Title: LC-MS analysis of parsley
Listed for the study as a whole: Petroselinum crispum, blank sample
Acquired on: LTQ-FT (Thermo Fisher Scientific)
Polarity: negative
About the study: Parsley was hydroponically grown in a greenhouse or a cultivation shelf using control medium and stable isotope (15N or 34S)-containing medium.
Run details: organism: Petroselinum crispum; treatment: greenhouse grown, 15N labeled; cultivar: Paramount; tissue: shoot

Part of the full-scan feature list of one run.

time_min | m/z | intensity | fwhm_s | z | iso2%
41.52 | 847.3250 | 4.4e4 | 14 | 1 | -
41.52 | 877.3358 | 2.7e4 | 12 | 1 | -
41.52 | 831.3297 | 2.3e4 | 14 | 1 | -
41.52 | 779.2771 | 1.8e4 | 14 | - | -
41.55 | 873.3033 | 9.5e4 | 27 | 1 | -
41.55 | 587.2352 | 2.5e4 | 16 | 1 | -
41.55 | 751.3403 | 2.2e4 | 10 | 1 | -
41.55 | 811.2309 | 1.7e4 | 12 | 1 | -
41.55 | 949.3558 | 1.7e4 | 12 | 1 | -
41.59 | 879.3873 | 9.0e4 | 12 | 1 | 19
41.59 | 923.3775 | 7.3e4 | 12 | 1 | -
41.59 | 335.1715 | 3.4e4 | 12 | - | -
41.59 | 607.2616 | 3.3e4 | 12 | 1 | -
41.59 | 927.3150 | 3.2e4 | 16 | 1 | -
41.59 | 539.2352 | 2.6e4 | 16 | - | -
41.59 | 723.3087 | 2.5e4 | 15 | 1 | -
41.59 | 801.2959 | 2.4e4 | 10 | 1 | -
41.59 | 631.1887 | 2.1e4 | 31 | - | -
41.59 | 477.1668 | 1.9e4 | 15 | 1 | -
41.59 | 795.3302 | 1.7e4 | 12 | - | -
41.62 | 787.3036 | 9.9e4 | 12 | 1 | -
41.62 | 893.3663 | 4.5e4 | 15 | 1 | -
41.62 | 797.3821 | 3.6e4 | 12 | 1 | -
41.62 | 497.1800 | 2.2e4 | 14 | - | -
41.65 | 413.1853 | 9.1e4 | 15 | 1 | -
41.65 | 877.3715 | 5.6e4 | 14 | - | -
41.65 | 875.3954 | 5.4e4 | 12 | 1 | -
41.65 | 375.1665 | 4.5e4 | 25 | - | -
41.65 | 581.6022 | 2.6e4 | 16 | - | -
41.65 | 524.1994 | 2.1e4 | 14 | - | -
41.65 | 525.1965 | 1.9e4 | 12 | - | -
41.65 | 613.9172 | 1.8e4 | 21 | - | -
41.65 | 480.4541 | 1.7e4 | 8 | - | -
41.69 | 511.1465 | 7.3e4 | 14 | 1 | -
41.69 | 307.1402 | 6.9e4 | 16 | 1 | -
41.69 | 979.3666 | 4.5e4 | 12 | 1 | 11
41.69 | 263.0929 | 4.1e4 | 14 | 1 | -
41.69 | 855.3516 | 2.5e4 | 19 | 1 | -
41.69 | 857.3097 | 2.3e4 | 20 | 1 | -
41.69 | 469.1359 | 2.0e4 | 22 | 1 | -
41.72 | 853.3723 | 4.7e4 | 31 | 1 | -
41.72 | 951.3359 | 2.5e4 | 12 | 1 | -
41.72 | 923.4142 | 2.2e4 | 12 | 1 | -
41.72 | 747.3300 | 1.8e4 | 10 | - | -
41.76 | 653.3030 | 4.0e4 | 16 | 1 | -
41.76 | 1035.4500 | 3.2e4 | 12 | 1 | -
41.76 | 525.2196 | 2.7e4 | 20 | - | -
41.76 | 639.2515 | 2.6e4 | 16 | 1 | -
41.76 | 777.2830 | 2.2e4 | 12 | 1 | -
41.76 | 879.3710 | 2.2e4 | 8 | - | -
41.76 | 935.3763 | 2.1e4 | 14 | 1 | -
41.79 | 337.0933 | 8.5e4 | 20 | 1 | -
41.79 | 629.2093 | 3.4e4 | 14 | 1 | -
41.79 | 505.1488 | 3.4e4 | 26 | 1 | -
41.79 | 423.1303 | 3.3e4 | 18 | 1 | -
41.79 | 579.1938 | 2.8e4 | 14 | 1 | -
41.79 | 723.3660 | 2.7e4 | 12 | 1 | -
41.79 | 463.1252 | 2.1e4 | 16 | 1 | -
41.82 | 863.3197 | 2.5e4 | 22 | 1 | -
41.82 | 515.1776 | 2.1e4 | 14 | - | -
41.82 | 811.2879 | 1.9e4 | 10 | - | -
41.82 | 433.1358 | 1.8e4 | 31 | - | -
41.82 | 467.2140 | 1.7e4 | 14 | - | -
41.86 | 569.2245 | 9.8e4 | 12 | 1 | -
41.86 | 377.1821 | 3.8e4 | 14 | 1 | -
41.86 | 819.3298 | 3.5e4 | 12 | 1 | -
41.86 | 545.2248 | 3.0e4 | 16 | - | -
41.86 | 499.2402 | 2.9e4 | 14 | 1 | -
41.86 | 361.1661 | 2.3e4 | 12 | - | -
41.86 | 819.3661 | 2.3e4 | 14 | 1 | -
41.86 | 453.2348 | 1.9e4 | 14 | - | -
41.86 | 526.2223 | 1.8e4 | 20 | - | -
41.89 | 737.3237 | 8.0e4 | 12 | 1 | 6
41.89 | 761.3240 | 5.0e4 | 16 | 1 | -
41.89 | 1025.3138 | 3.3e4 | 14 | 1 | 16
41.89 | 645.2042 | 2.2e4 | 18 | 1 | -
41.89 | 691.3184 | 2.1e4 | 14 | 1 | -
41.89 | 473.1094 | 2.1e4 | 12 | - | -
41.92 | 465.2348 | 5.3e4 | 16 | 1 | -
41.92 | 521.2245 | 3.2e4 | 16 | 1 | -
41.92 | 631.2612 | 1.9e4 | 16 | 1 | -
41.92 | 775.3034 | 1.7e4 | 14 | - | -
41.96 | 393.1771 | 8.0e4 | 16 | 1 | -
41.96 | 681.1676 | 5.3e4 | 16 | 1 | -
41.96 | 837.3405 | 2.5e4 | 14 | 1 | -
41.96 | 765.2823 | 2.4e4 | 14 | 1 | -
41.96 | 413.1093 | 2.2e4 | 20 | - | -
41.96 | 787.2676 | 2.0e4 | 16 | 1 | -
41.99 | 491.1775 | 4.5e4 | 16 | 1 | -
41.99 | 669.2620 | 3.5e4 | 12 | 1 | -
41.99 | 589.2505 | 2.7e4 | 18 | 1 | -
41.99 | 981.2527 | 2.7e4 | 10 | 1 | -
41.99 | 593.2819 | 2.1e4 | 30 | 1 | -
41.99 | 715.2457 | 1.8e4 | 18 | 1 | -
42.03 | 833.3087 | 8.9e4 | 18 | 1 | -
42.03 | 489.2379 | 5.6e4 | 14 | 1 | -
42.03 | 785.2511 | 5.4e4 | 16 | 1 | -
42.03 | 655.1519 | 4.4e4 | 12 | 1 | -
42.03 | 431.1928 | 4.0e4 | 16 | 1 | -
42.03 | 515.2714 | 3.8e4 | 14 | 1 | -
42.03 | 445.1720 | 3.0e4 | 14 | - | -
42.03 | 385.1509 | 2.9e4 | 20 | 1 | -
42.03 | 891.3510 | 2.5e4 | 14 | 1 | -
42.03 | 581.6173 | 2.5e4 | 47 | - | -
42.03 | 369.1195 | 2.2e4 | 20 | 1 | -
42.03 | 650.0393 | 2.0e4 | 18 | - | -
42.06 | 565.2508 | 6.6e4 | 24 | 1 | -
42.06 | 969.4190 | 3.6e4 | 14 | 1 | -
42.06 | 835.3253 | 3.4e4 | 18 | 1 | -
42.06 | 547.1264 | 2.8e4 | 14 | - | -
42.06 | 809.2876 | 2.4e4 | 16 | 1 | -
42.06 | 519.2453 | 2.2e4 | 28 | 1 | -
42.06 | 567.2089 | 2.2e4 | 16 | 1 | -
42.06 | 1071.3573 | 1.9e4 | 12 | 1 | -
42.06 | 1127.3103 | 1.9e4 | 10 | 1 | -
42.06 | 875.3195 | 1.7e4 | 16 | - | -
42.09 | 979.3666 | 7.5e4 | 12 | 1 | -
42.09 | 526.2144 | 2.7e4 | 10 | 1 | -
42.09 | 581.6072 | 2.1e4 | 29 | - | -
42.13 | 971.4344 | 4.6e4 | 14 | 1 | -
42.13 | 433.2085 | 3.3e4 | 16 | 1 | -
42.13 | 1035.3188 | 2.3e4 | 14 | 1 | -
42.13 | 543.2089 | 2.2e4 | 16 | 1 | -
42.13 | 893.3662 | 1.9e4 | 21 | 1 | -
42.13 | 399.0937 | 1.7e4 | 20 | - | -
42.16 | 593.2091 | 9.7e4 | 14 | 1 | -
42.16 | 981.3828 | 5.9e4 | 13 | 1 | -
42.16 | 549.2195 | 5.1e4 | 16 | 1 | -
42.16 | 861.4350 | 3.3e4 | 16 | 1 | -
42.20 | 879.3874 | 6.4e4 | 16 | 1 | -
42.20 | 585.1597 | 2.4e4 | 18 | 1 | -
42.23 | 423.1300 | 5.1e4 | 8 | 1 | -
42.23 | 881.4038 | 4.3e4 | 10 | 1 | -
42.23 | 797.3457 | 3.6e4 | 12 | 1 | -
42.23 | 371.1716 | 2.5e4 | 39 | 1 | -
42.23 | 941.2933 | 1.8e4 | 10 | 1 | -
42.23 | 581.3187 | 1.8e4 | 12 | - | -
42.27 | 469.1357 | 8.7e4 | 12 | 1 | -
42.27 | 493.1932 | 7.3e4 | 12 | 1 | -
42.27 | 651.2507 | 4.6e4 | 12 | 1 | -
42.27 | 381.1924 | 4.1e4 | 16 | 1 | -
42.27 | 1035.4491 | 2.2e4 | 25 | - | -
42.27 | 665.3027 | 2.2e4 | 10 | - | -
42.27 | 747.3446 | 1.7e4 | 12 | 1 | -
42.27 | 795.3303 | 1.7e4 | 21 | - | -
42.30 | 613.2147 | 3.4e4 | 15 | 1 | -
42.30 | 841.3147 | 2.9e4 | 10 | 1 | -
42.30 | 749.3607 | 2.3e4 | 10 | 1 | -
42.30 | 535.1829 | 2.3e4 | 12 | - | -
42.33 | 657.2767 | 8.3e4 | 10 | 1 | -
42.33 | 373.1872 | 6.5e4 | 10 | - | -
42.33 | 641.3035 | 5.5e4 | 25 | 1 | -
42.33 | 709.1631 | 4.9e4 | 13 | 1 | -
42.33 | 819.2934 | 4.1e4 | 10 | 1 | -
42.33 | 793.3137 | 2.1e4 | 13 | - | -
42.33 | 875.3568 | 1.7e4 | 19 | 1 | -
42.36 | 877.3723 | 6.2e4 | 17 | 1 | -
42.36 | 871.3254 | 4.3e4 | 13 | 1 | -
42.36 | 499.2405 | 3.2e4 | 13 | - | -
42.36 | 581.6327 | 3.0e4 | 22 | - | -
42.36 | 526.2414 | 2.9e4 | 24 | - | -
42.36 | 843.2587 | 2.4e4 | 15 | 1 | -
42.36 | 707.2936 | 2.3e4 | 10 | 1 | -
42.36 | 690.6841 | 2.2e4 | 35 | - | -
42.36 | 453.2350 | 2.0e4 | 10 | - | -
42.36 | 655.2626 | 1.8e4 | 35 | - | -
42.40 | 1035.2636 | 5.3e4 | 13 | 1 | -
42.40 | 1015.3684 | 5.3e4 | 11 | 1 | 24
42.40 | 501.1624 | 4.1e4 | 22 | 1 | 23
42.40 | 781.2205 | 3.8e4 | 19 | 1 | -
42.40 | 893.3100 | 3.8e4 | 13 | 1 | -
42.40 | 721.2938 | 2.9e4 | 27 | 1 | -
42.40 | 765.3198 | 2.3e4 | 11 | 1 | -
42.40 | 1195.3767 | 2.2e4 | 11 | 1 | -
42.40 | 477.1411 | 2.1e4 | 13 | - | -
42.40 | 755.2416 | 1.9e4 | 15 | - | -
42.44 | 373.1875 | 8.7e4 | 14 | 1 | -
42.44 | 861.2841 | 6.6e4 | 16 | 1 | -
42.44 | 417.1774 | 4.6e4 | 26 | 1 | -
42.44 | 581.6158 | 4.3e4 | 25 | - | -
42.44 | 650.0383 | 3.6e4 | 25 | - | -
42.44 | 613.9266 | 3.2e4 | 27 | - | -
42.44 | 1107.3211 | 3.0e4 | 13 | 1 | -
42.44 | 1023.2641 | 2.9e4 | 16 | 1 | -
42.44 | 419.1931 | 2.9e4 | 27 | 1 | -
42.44 | 690.6657 | 2.7e4 | 25 | - | -
42.44 | 552.5360 | 2.3e4 | 29 | - | -
42.44 | 1381.2879 | 2.3e4 | 27 | - | -
42.44 | 1021.3205 | 2.3e4 | 33 | 1 | -
42.44 | 777.3195 | 2.2e4 | 18 | 1 | -
42.44 | 1111.3893 | 1.9e4 | 16 | 1 | -
42.48 | 713.3041 | 4.4e4 | 16 | 1 | -
42.48 | 526.2255 | 4.0e4 | 27 | - | -
42.48 | 325.0855 | 3.9e4 | 23 | - | -
42.48 | 863.4300 | 3.6e4 | 18 | 1 | -
42.48 | 480.4668 | 2.8e4 | 23 | - | -
42.48 | 867.2215 | 2.2e4 | 14 | - | -
42.48 | 442.0318 | 1.9e4 | 31 | - | -
42.48 | 850.0455 | 1.8e4 | 23 | - | -
42.52 | 1069.3804 | 7.8e4 | 16 | 1 | 24
